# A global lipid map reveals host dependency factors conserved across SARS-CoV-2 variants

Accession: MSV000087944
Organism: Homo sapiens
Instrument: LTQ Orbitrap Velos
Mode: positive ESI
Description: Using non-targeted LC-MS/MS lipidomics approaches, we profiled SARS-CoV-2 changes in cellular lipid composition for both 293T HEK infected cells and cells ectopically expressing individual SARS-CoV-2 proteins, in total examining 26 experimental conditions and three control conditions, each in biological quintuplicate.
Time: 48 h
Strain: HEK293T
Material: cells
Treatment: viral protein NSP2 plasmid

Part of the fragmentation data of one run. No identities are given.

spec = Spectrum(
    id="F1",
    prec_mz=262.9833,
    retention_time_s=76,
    m_z=[105.035,109.107,148.893,164.896,180.954,206.166,233.229,245.232],
    y=[35,14,8,14,16,12,6,100]
)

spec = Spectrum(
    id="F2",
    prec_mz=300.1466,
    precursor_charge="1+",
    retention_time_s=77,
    m_z=[139.116,144.990,169.106,195.207,228.280,230.245,241.131,264.331,269.222,283.260],
    y=[20,8,24,12,22,13,9,9,24,100]
)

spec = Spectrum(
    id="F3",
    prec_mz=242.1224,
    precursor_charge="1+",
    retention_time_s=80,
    m_z=[142.347,182.273,199.379,209.659,224.302,225.223],
    y=[17,70,6,32,100,93]
)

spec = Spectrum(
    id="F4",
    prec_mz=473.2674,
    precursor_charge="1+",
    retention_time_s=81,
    m_z=[208.171,341.117,357.228,384.428,388.085,399.268,411.257,413.151,415.375,455.276],
    y=[73,45,34,29,42,31,50,32,55,100]
)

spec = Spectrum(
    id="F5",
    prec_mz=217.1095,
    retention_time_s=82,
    m_z=[89.119,128.141,128.988,143.112,155.197,158.112,173.119,175.036,199.119],
    y=[5,5,4,5,33,6,73,7,100]
)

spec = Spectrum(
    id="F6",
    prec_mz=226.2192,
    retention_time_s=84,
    m_z=[155.049,167.128,180.185,208.163],
    y=[4,100,19,93]
)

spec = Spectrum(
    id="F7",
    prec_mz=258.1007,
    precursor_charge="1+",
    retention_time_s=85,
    m_z=[117.924,119.848,125.110,128.169,143.045,214.930,227.237,258.097],
    y=[2,2,3,2,2,2,2,100]
)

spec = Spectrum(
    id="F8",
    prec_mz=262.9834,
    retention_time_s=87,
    m_z=[105.089,132.174,139.122,163.207,244.258],
    y=[100,72,8,81,30]
)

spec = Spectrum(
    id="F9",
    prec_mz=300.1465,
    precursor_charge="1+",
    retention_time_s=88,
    m_z=[97.100,101.005,117.160,193.064,203.175,207.257,243.252,265.126,282.276,283.251],
    y=[8,13,5,26,36,10,9,23,100,77]
)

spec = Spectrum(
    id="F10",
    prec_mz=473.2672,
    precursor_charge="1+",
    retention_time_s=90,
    m_z=[261.230,291.239,337.162,346.740,373.408,387.998,391.065,409.775,443.189,456.493],
    y=[14,12,22,22,23,21,100,26,14,29]
)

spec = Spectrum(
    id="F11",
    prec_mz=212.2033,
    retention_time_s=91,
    m_z=[136.160,138.081,169.192,179.198,180.165,194.095],
    y=[100,20,32,86,62,21]
)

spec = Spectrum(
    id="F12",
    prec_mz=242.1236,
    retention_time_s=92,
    m_z=[72.091,81.022,152.117,196.107,212.264,214.269,224.200,225.163],
    y=[19,7,13,4,8,12,100,98]
)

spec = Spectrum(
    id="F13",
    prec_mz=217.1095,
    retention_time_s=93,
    m_z=[128.156,129.901,133.040,155.118,158.044,173.074,176.010,199.130],
    y=[9,4,21,100,19,34,4,79]
)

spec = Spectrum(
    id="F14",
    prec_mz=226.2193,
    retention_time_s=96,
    m_z=[72.103,84.104,138.176,166.186,180.188,181.182,183.187,185.046,207.011,208.234],
    y=[24,19,6,52,21,19,6,7,15,100]
)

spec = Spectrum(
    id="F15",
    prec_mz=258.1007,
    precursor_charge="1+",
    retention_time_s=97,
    m_z=[204.196,255.890,258.097],
    y=[2,2,100]
)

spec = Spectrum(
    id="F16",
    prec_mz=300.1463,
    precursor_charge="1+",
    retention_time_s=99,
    m_z=[225.088,226.176,240.184,241.291,247.266,254.278,257.972,268.228,282.250,283.213],
    y=[15,15,24,21,14,16,11,100,61,33]
)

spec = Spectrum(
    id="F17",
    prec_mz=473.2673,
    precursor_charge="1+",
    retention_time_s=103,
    m_z=[331.356,388.042,388.915,390.944,394.824,409.935,413.873,415.128,437.162,454.718],
    y=[43,21,31,53,100,37,19,22,17,19]
)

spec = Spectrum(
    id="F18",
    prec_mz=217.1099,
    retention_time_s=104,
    m_z=[155.106,173.175,176.228,199.193],
    y=[84,100,23,98]
)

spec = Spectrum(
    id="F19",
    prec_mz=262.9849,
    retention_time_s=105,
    m_z=[105.001,132.043,147.077,165.203,180.986,206.017,217.173,221.043,245.200,246.197],
    y=[21,18,24,13,14,21,11,14,100,7]
)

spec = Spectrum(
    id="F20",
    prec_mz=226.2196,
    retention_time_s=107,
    m_z=[72.063,105.081,136.135,152.100,154.136,166.105,167.195,198.166,208.266,209.204],
    y=[10,11,8,10,18,18,54,30,100,80]
)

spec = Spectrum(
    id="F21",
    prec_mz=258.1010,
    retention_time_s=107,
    m_z=[166.086,240.774,250.906,258.097],
    y=[3,2,4,100]
)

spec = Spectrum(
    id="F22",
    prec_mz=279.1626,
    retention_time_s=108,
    m_z=[137.152,139.090,141.111,149.047,179.135,201.248,205.114,220.992,261.196,270.260],
    y=[14,14,18,25,16,15,100,67,65,38]
)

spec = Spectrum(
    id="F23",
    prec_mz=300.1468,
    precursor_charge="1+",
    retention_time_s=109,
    m_z=[90.004,114.982,128.944,222.172,241.086,241.980,264.220,268.308,282.279,283.204],
    y=[13,7,11,9,8,10,15,30,28,100]
)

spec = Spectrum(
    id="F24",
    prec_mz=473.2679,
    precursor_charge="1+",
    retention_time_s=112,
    m_z=[371.345,391.421,397.400,399.328,405.943,412.987,415.381,439.533,441.105,442.411],
    y=[75,38,48,28,41,100,67,41,27,32]
)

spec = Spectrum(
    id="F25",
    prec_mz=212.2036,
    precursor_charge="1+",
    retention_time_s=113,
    m_z=[136.173,138.099,140.175,150.103,167.169,170.110,178.132,179.069,180.212,194.138],
    y=[100,53,83,48,20,39,41,70,59,29]
)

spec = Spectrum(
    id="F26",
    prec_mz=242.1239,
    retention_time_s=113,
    m_z=[142.085,200.984,206.133,214.155,224.208,225.163],
    y=[23,27,40,29,88,100]
)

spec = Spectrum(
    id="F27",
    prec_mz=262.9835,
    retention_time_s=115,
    m_z=[70.068,104.994,152.859,165.050,178.947,180.994,203.077,204.141,206.757,245.087],
    y=[5,100,30,15,7,25,15,76,15,36]
)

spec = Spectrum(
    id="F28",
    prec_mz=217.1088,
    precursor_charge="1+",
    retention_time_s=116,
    m_z=[107.084,121.140,124.957,130.112,155.130,157.973,173.099,175.206,199.159],
    y=[7,6,20,23,100,15,78,9,54]
)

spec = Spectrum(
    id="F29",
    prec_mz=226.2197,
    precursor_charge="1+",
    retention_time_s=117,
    m_z=[144.099,149.137,150.082,152.140,155.143,183.001,191.938,209.193],
    y=[16,36,100,90,24,13,11,12]
)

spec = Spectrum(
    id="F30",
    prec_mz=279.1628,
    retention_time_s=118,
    m_z=[100.005,128.122,143.127,160.143,178.907,220.973],
    y=[31,39,29,34,30,100]
)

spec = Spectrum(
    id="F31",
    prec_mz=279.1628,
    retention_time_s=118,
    m_z=[57.075,137.172,148.993,161.013,181.167,203.064,205.038,221.047,223.274,261.297],
    y=[7,6,66,6,11,5,100,10,13,85]
)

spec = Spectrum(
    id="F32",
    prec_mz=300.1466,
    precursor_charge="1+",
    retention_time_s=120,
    m_z=[133.077,197.068,226.211,232.225,239.990,241.856,255.320,268.244,282.330,283.321],
    y=[6,6,4,7,5,23,5,48,100,69]
)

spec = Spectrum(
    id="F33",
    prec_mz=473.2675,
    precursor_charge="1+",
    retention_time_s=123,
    m_z=[107.102,297.052,379.244,390.889,397.408,401.211,413.105,415.227,455.219,456.328],
    y=[39,29,33,59,64,85,41,39,100,50]
)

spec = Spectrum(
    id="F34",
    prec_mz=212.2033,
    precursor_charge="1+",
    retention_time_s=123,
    m_z=[100.100,136.071,140.103,152.118,177.047,178.198,179.232,194.202],
    y=[8,100,4,59,6,67,18,17]
)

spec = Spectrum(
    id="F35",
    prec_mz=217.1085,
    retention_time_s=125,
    m_z=[129.080,130.038,139.126,143.172,147.107,155.171,158.016,173.126,199.137],
    y=[18,14,5,8,8,67,15,100,54]
)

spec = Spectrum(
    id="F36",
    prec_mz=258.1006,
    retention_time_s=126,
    m_z=[168.043,258.097],
    y=[2,100]
)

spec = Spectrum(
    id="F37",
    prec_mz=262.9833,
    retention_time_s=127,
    m_z=[105.031,149.172,151.046,161.101,189.183,200.935,220.107,235.165,245.206,246.065],
    y=[82,9,33,14,34,4,26,23,100,17]
)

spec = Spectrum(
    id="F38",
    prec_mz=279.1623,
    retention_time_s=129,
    m_z=[57.054,129.144,149.118,161.185,167.101,205.208,219.000,221.110,243.249,261.276],
    y=[8,9,10,9,9,100,16,39,13,49]
)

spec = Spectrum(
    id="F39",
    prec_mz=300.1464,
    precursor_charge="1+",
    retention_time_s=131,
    m_z=[171.171,211.081,225.171,241.198,242.012,243.042,255.317,259.166,264.272,283.209],
    y=[9,14,20,26,14,24,21,27,79,100]
)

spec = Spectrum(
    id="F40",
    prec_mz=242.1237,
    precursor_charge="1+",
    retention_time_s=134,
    m_z=[111.085,112.008,142.081,151.180,156.103,167.923,179.222,198.174,200.102,225.164],
    y=[10,9,23,12,16,4,7,10,6,100]
)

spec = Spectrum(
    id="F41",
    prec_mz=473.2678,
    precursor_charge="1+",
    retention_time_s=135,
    m_z=[207.205,308.945,357.093,367.332,370.978,391.425,403.482,411.390,455.283,456.370],
    y=[7,7,22,6,14,7,15,12,100,39]
)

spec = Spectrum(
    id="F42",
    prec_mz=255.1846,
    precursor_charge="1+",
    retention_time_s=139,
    m_z=[142.102,153.197,155.179,177.082,180.112,185.149,199.004,213.243,237.247,238.287],
    y=[12,21,23,9,19,11,24,11,100,20]
)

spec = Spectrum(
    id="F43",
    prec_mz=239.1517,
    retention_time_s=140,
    m_z=[133.127,177.109,195.222,221.263],
    y=[100,26,14,15]
)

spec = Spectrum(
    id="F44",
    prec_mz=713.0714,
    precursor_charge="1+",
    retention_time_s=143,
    m_z=[344.254,475.451,518.286,595.101,615.736,632.993,653.592,677.433,681.269,695.354],
    y=[26,11,13,15,11,13,54,13,30,100]
)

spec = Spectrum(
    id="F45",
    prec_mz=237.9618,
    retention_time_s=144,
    m_z=[103.981,104.071,134.019,139.822,143.005,170.982,174.176,237.962],
    y=[6,6,7,6,6,5,7,100]
)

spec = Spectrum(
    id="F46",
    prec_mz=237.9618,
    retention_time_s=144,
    m_z=[121.079,137.066,138.100,154.090,192.226,193.210,195.084,206.130,220.008,221.259],
    y=[6,13,14,5,5,5,9,29,100,9]
)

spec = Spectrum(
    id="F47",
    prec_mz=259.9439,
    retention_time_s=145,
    m_z=[94.103,109.102,200.087,215.130,236.872,259.944],
    y=[2,2,2,5,3,100]
)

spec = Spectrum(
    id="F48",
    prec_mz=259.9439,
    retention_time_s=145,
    m_z=[183.132,185.102,199.212,200.235,215.169,216.125,224.172,241.167,242.114,243.123],
    y=[24,12,15,14,100,16,16,36,46,42]
)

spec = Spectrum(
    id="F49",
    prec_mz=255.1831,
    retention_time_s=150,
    m_z=[105.057,149.043,172.943,179.141,187.017,195.178,199.218,223.178,237.239],
    y=[4,3,62,4,100,3,5,10,26]
)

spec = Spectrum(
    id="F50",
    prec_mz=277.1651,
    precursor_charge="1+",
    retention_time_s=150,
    m_z=[137.158,163.166,195.097,203.074,217.233,231.234,245.170,249.296,259.214,260.276],
    y=[20,15,33,46,44,24,100,42,40,27]
)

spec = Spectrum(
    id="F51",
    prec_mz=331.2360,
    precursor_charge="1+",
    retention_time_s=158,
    m_z=[185.163,187.175,199.147,256.252],
    y=[100,12,18,10]
)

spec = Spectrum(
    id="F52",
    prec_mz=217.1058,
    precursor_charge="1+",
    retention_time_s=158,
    m_z=[55.039,84.115,111.101,129.044,155.058,172.129,173.137,185.204,199.147,200.252],
    y=[5,28,19,18,58,9,100,45,93,6]
)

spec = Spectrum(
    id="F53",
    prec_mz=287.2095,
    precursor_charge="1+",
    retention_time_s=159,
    m_z=[153.062,155.176,187.039,243.189,255.192,269.182,270.166],
    y=[3,20,3,4,100,11,8]
)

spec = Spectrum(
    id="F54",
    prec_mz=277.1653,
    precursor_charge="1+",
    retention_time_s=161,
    m_z=[117.978,187.183,203.134,217.266,220.216,221.159,231.219,233.036,245.100,259.131],
    y=[20,24,52,32,21,21,43,19,25,100]
)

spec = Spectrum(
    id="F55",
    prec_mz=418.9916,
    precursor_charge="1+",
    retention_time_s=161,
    m_z=[90.977,104.993,172.981,186.997,254.985,269.000],
    y=[6,89,19,100,6,5]
)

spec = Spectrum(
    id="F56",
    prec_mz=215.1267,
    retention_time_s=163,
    m_z=[83.019,116.074,128.994,141.126,151.177,152.056,179.159,183.087,197.213],
    y=[3,28,20,8,6,10,9,21,100]
)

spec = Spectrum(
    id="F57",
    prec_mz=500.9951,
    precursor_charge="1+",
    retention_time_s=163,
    m_z=[104.993,172.981,186.997,254.984,269.000],
    y=[40,15,100,19,38]
)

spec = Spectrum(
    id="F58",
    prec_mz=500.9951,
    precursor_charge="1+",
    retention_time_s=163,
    m_z=[255.029,268.975,336.983,350.996,418.950,432.388,433.017],
    y=[3,4,7,11,100,9,50]
)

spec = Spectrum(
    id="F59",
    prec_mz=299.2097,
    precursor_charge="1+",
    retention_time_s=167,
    m_z=[198.179,199.145,229.224,239.262,255.051,256.259,267.284,268.295,281.289],
    y=[100,7,3,3,6,11,8,7,12]
)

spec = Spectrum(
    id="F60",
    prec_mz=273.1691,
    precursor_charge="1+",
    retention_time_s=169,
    m_z=[56.970,189.112,199.216,203.183,212.236,228.762,241.015,251.163,255.235,256.225],
    y=[8,11,26,14,29,10,8,26,100,26]
)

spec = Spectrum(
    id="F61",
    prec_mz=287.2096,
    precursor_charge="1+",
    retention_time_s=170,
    m_z=[155.186,159.043,184.984,201.255,213.194,255.288,259.043,269.292,270.271,271.054],
    y=[28,27,27,50,24,100,43,89,57,47]
)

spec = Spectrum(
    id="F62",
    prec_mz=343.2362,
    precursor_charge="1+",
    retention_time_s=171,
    m_z=[199.110,201.118,282.219],
    y=[17,100,19]
)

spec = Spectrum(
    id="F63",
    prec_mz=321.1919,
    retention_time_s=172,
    m_z=[156.168,189.239,193.083,205.117,222.154,224.068,233.120,239.069,243.213,303.281],
    y=[27,17,34,28,27,18,28,28,19,100]
)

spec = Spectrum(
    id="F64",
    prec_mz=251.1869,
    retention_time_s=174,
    m_z=[59.065,117.058,128.990,135.114,163.206,175.087,193.102,223.164,233.251,234.236],
    y=[33,100,23,10,7,95,14,8,19,7]
)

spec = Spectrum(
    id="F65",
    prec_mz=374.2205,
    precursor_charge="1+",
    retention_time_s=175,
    m_z=[247.207,292.328,293.018,299.260,304.063,317.124,331.285,355.689,356.313,357.285],
    y=[35,61,82,51,88,29,34,100,85,81]
)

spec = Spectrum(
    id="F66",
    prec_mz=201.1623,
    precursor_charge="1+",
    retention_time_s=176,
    m_z=[98.134,116.071,116.960,152.172,191.006,199.100,201.161],
    y=[2,37,3,3,3,2,100]
)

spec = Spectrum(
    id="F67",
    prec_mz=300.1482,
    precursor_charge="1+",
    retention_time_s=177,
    m_z=[95.058,162.196,195.205,218.258,230.271,242.245,256.311,271.813,282.336,283.223],
    y=[5,6,5,9,11,7,12,5,50,100]
)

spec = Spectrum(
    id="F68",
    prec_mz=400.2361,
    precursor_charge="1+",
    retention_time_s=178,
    m_z=[200.061,299.194,300.226,339.328,340.397,342.350,368.351,382.216,383.342,391.262],
    y=[47,30,79,39,57,29,33,100,49,65]
)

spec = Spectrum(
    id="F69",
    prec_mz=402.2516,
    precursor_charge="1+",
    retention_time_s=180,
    m_z=[120.112,211.218,235.181,250.899,318.024,321.090,344.239,345.216,384.193,385.307],
    y=[23,20,24,13,13,33,18,15,100,26]
)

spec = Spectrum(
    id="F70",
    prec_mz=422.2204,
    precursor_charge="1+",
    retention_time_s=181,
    m_z=[255.184,292.131,301.007,310.348,340.095,362.210,363.072,387.302,404.348,405.311],
    y=[52,33,32,43,64,43,40,33,100,70]
)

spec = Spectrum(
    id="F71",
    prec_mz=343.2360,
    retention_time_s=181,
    m_z=[116.071,159.114,197.129,199.145,201.161,282.244,343.236],
    y=[18,3,4,30,100,80,59]
)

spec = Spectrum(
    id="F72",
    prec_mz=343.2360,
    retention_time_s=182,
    m_z=[116.150,199.197,201.131,282.242,283.248],
    y=[5,11,84,100,4]
)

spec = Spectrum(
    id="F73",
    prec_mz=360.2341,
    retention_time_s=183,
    m_z=[200.239,273.172,279.245,290.164,299.270,303.156,318.989,328.249,342.214,343.292],
    y=[23,16,21,25,22,35,100,15,57,16]
)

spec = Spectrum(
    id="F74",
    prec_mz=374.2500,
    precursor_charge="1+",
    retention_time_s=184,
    m_z=[128.954,200.143,273.807,292.137,292.172,316.931,323.986,359.310,359.428,374.251],
    y=[1,2,1,2,3,1,1,1,1,100]
)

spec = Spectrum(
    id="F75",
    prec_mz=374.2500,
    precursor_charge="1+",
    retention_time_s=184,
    m_z=[169.095,287.229,292.179,316.030,316.956,339.378,342.291,355.403,356.282,357.264],
    y=[12,28,54,33,45,16,25,32,100,60]
)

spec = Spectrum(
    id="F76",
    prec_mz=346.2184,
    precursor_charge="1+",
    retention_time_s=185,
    m_z=[105.997,110.072,195.239,219.080,239.838,264.141,284.260,285.264,332.967,346.219],
    y=[1,1,1,2,1,6,2,16,1,100]
)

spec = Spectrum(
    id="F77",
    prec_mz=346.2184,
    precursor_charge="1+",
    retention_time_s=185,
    m_z=[176.036,210.842,219.157,235.142,254.233,264.111,284.328,285.232,328.254,329.125],
    y=[4,3,3,9,5,5,86,100,16,10]
)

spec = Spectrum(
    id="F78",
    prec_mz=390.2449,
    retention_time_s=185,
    m_z=[210.241,213.203,218.219,244.250,308.237,345.251,354.397,372.337,373.315,378.099],
    y=[16,34,12,38,33,73,13,100,77,12]
)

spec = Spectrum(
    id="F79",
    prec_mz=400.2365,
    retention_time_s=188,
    m_z=[88.109,255.293,299.233,300.216,310.286,340.244,364.368,365.422,382.322,383.255],
    y=[27,19,25,100,20,39,42,19,64,25]
)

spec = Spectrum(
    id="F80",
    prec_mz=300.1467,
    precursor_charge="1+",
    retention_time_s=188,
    m_z=[170.168,212.179,225.282,242.282,255.160,264.148,265.192,278.769,282.308,283.329],
    y=[16,13,12,11,33,11,9,9,68,100]
)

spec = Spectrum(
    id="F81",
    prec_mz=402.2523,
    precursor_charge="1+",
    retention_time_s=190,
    m_z=[235.112,307.100,320.021,320.985,344.238,366.370,367.126,373.811,384.300,385.179],
    y=[76,43,100,24,58,24,35,36,52,61]
)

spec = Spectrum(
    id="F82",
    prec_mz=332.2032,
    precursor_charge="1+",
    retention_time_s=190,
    m_z=[72.003,111.919,185.100,186.065,250.155,282.257,290.304,297.209,314.241,315.237],
    y=[19,14,19,15,17,11,24,22,100,12]
)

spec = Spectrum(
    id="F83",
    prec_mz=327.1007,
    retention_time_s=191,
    m_z=[133.100,135.063,137.096,175.096,229.193,245.061,251.034,253.281,291.225,309.184],
    y=[15,10,13,12,8,82,65,51,17,100]
)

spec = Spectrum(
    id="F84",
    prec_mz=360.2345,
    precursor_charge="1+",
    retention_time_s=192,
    m_z=[212.172,225.262,253.314,278.108,279.089,290.241,313.981,318.932,342.291,343.142],
    y=[24,22,19,75,25,20,21,28,100,25]
)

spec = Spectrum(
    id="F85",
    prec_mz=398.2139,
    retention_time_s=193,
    m_z=[244.281,258.320,272.191,299.298,316.283,321.236,334.327,338.419,369.382,381.289],
    y=[22,22,37,17,100,23,15,19,14,68]
)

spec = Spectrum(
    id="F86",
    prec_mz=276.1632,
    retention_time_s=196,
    m_z=[141.070,171.116,172.017,217.263,218.195,229.187,234.256,241.183,258.304,259.175],
    y=[17,16,20,12,100,40,46,12,23,13]
)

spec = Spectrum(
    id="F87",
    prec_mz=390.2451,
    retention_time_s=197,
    m_z=[144.020,244.082,294.268,307.095,308.096,331.153,332.059,345.164,371.993,373.382],
    y=[4,100,3,8,30,11,3,6,17,14]
)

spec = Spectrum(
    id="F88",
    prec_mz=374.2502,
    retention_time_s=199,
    m_z=[207.069,262.739,292.269,304.309,311.154,316.873,328.164,339.319,356.279,357.310],
    y=[9,13,54,9,15,100,12,29,53,21]
)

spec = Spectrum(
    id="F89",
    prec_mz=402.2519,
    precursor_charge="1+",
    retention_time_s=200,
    m_z=[234.196,235.125,272.157,296.028,320.238,324.092,342.229,344.089,358.414,385.337],
    y=[64,100,11,13,23,10,14,15,9,61]
)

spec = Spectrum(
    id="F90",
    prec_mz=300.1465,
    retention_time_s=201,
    m_z=[194.132,198.008,242.287,243.304,254.274,257.102,268.132,281.242,282.167,283.259],
    y=[20,17,22,14,51,18,57,24,100,85]
)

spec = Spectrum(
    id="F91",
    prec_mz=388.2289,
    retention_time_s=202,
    m_z=[244.090,264.236,303.085,306.161,307.051,329.254,353.431,370.280,371.236,373.901],
    y=[14,4,13,21,6,4,5,13,100,4]
)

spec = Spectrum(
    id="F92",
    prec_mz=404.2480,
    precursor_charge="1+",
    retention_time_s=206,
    m_z=[124.041,244.112,302.243,316.888,321.691,323.037,324.269,341.230,346.185,386.424],
    y=[23,49,39,69,24,32,21,21,36,100]
)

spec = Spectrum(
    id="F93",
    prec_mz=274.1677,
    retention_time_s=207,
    m_z=[128.954,139.070,141.903,142.814,174.045,212.177,250.878,274.167],
    y=[5,2,2,2,2,2,2,100]
)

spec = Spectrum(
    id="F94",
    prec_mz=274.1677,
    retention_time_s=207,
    m_z=[107.104,141.149,168.039,172.103,199.993,213.256,240.262,243.170,257.161],
    y=[100,27,18,34,11,8,36,35,82]
)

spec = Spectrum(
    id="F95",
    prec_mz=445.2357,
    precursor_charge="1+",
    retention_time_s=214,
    m_z=[155.098,173.145,217.082,255.122,317.230,345.141,362.987,401.253,427.378,428.948],
    y=[26,29,45,38,16,45,15,31,10,100]
)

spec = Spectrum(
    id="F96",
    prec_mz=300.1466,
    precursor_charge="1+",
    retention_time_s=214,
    m_z=[145.101,190.081,198.975,268.263,300.147],
    y=[2,1,1,1,100]
)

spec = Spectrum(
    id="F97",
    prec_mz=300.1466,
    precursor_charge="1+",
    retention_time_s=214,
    m_z=[67.093,145.127,217.196,255.145,258.245,258.930,265.150,268.306,281.319,283.288],
    y=[8,24,10,19,12,8,8,24,10,100]
)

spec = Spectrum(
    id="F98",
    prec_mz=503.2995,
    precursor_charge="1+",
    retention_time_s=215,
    m_z=[264.290,265.195,318.035,374.296,421.053,430.528,445.237,485.230,486.368,494.301],
    y=[9,8,7,5,23,5,8,10,100,7]
)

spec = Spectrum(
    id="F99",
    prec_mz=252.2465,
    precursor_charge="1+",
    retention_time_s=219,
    m_z=[71.048,125.100,165.115,170.152,176.188,194.245,204.220,210.192,217.232,234.256],
    y=[21,100,45,79,41,77,23,17,38,48]
)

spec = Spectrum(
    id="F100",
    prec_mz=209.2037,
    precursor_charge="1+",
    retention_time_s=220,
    m_z=[85.019,126.964,135.069,149.079,153.088,191.207],
    y=[6,5,6,45,16,100]
)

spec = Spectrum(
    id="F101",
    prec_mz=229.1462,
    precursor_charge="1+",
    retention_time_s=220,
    m_z=[129.029,155.111,193.018,211.176],
    y=[18,9,5,100]
)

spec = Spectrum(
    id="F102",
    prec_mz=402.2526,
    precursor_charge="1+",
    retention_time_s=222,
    m_z=[88.062,320.347,321.082,332.131,340.092,367.193,374.385,384.281,385.258,393.351],
    y=[41,50,23,24,28,52,22,100,39,42]
)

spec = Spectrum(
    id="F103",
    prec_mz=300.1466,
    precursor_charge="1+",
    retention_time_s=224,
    m_z=[97.882,111.925,119.869,144.177,163.805,184.128,208.931,218.194,234.015,300.147],
    y=[1,1,1,1,1,1,1,1,1,100]
)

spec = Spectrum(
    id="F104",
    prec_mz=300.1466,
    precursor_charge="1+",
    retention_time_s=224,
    m_z=[81.072,159.978,161.127,198.960,225.182,242.153,254.252,255.264,281.281,282.300],
    y=[20,11,25,17,17,11,27,23,100,50]
)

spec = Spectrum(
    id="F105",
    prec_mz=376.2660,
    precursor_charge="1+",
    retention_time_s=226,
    m_z=[191.095,205.126,209.181,279.223,294.246,307.359,317.208,319.135,358.321,359.158],
    y=[100,12,16,29,15,15,23,15,74,29]
)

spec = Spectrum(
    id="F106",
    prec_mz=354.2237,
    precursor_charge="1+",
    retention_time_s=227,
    m_z=[118.025,200.086,269.040,272.210,294.684,298.248,319.130,335.079,336.332,337.334],
    y=[15,100,11,31,8,7,50,12,34,20]
)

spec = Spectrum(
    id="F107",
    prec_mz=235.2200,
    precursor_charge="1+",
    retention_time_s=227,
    m_z=[89.124,123.119,133.021,151.095,173.125,217.236],
    y=[18,5,26,100,20,11]
)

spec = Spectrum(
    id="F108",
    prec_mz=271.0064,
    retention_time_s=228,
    m_z=[131.123,170.200,197.109,225.925,253.303],
    y=[7,3,4,100,15]
)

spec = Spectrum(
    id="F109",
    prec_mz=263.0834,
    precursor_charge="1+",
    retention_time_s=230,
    m_z=[109.033,123.076,135.006,151.084,161.139,167.170,204.125,217.208,233.177,245.184],
    y=[22,24,17,18,27,17,24,24,18,100]
)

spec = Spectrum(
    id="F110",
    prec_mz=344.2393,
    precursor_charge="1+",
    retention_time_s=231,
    m_z=[135.181,200.226,258.879,262.109,263.070,276.257,283.269,285.273,286.271,327.247],
    y=[4,12,6,12,14,4,100,10,4,69]
)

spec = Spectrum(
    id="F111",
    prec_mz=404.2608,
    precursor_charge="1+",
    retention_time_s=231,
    m_z=[150.166,162.094,244.219,306.291,315.239,315.907,318.903,322.152,322.904,385.426],
    y=[7,11,39,6,7,11,19,100,21,6]
)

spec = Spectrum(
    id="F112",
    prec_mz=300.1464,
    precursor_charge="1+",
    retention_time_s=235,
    m_z=[144.145,214.927,238.270,253.243,254.250,255.249,268.324,281.218,282.334,283.238],
    y=[35,28,51,32,84,35,45,30,69,100]
)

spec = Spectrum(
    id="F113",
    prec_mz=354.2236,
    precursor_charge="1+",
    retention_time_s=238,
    m_z=[103.105,200.202,272.251,273.240,291.187,309.212,319.204,335.319,336.291,337.198],
    y=[3,5,15,21,6,5,100,5,12,10]
)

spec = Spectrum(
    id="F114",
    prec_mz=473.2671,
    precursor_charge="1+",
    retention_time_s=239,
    m_z=[156.916,265.263,358.273,388.144,391.272,413.296,415.281,442.876,445.421,455.337],
    y=[40,25,30,25,100,75,97,28,38,92]
)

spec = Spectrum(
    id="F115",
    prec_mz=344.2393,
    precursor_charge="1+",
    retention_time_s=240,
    m_z=[102.902,104.993,151.836,262.162,262.984,284.260,284.692,295.995,297.039,344.239],
    y=[3,17,2,5,9,59,2,3,2,100]
)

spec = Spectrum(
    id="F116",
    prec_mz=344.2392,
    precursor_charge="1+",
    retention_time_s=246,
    m_z=[139.174,200.184,243.275,262.998,280.188,282.299,286.211,325.318,326.299,327.309],
    y=[13,46,12,31,9,100,13,22,80,95]
)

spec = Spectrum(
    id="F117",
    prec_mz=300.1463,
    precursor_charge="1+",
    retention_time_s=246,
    m_z=[59.044,117.125,137.099,226.164,230.250,254.263,264.284,281.325,282.331,283.276],
    y=[6,9,5,13,4,48,5,30,100,40]
)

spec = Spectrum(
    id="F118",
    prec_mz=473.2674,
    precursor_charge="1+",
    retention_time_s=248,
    m_z=[306.239,358.184,390.972,391.751,393.184,399.218,413.449,415.297,427.169,455.469],
    y=[42,33,52,34,38,40,69,80,38,100]
)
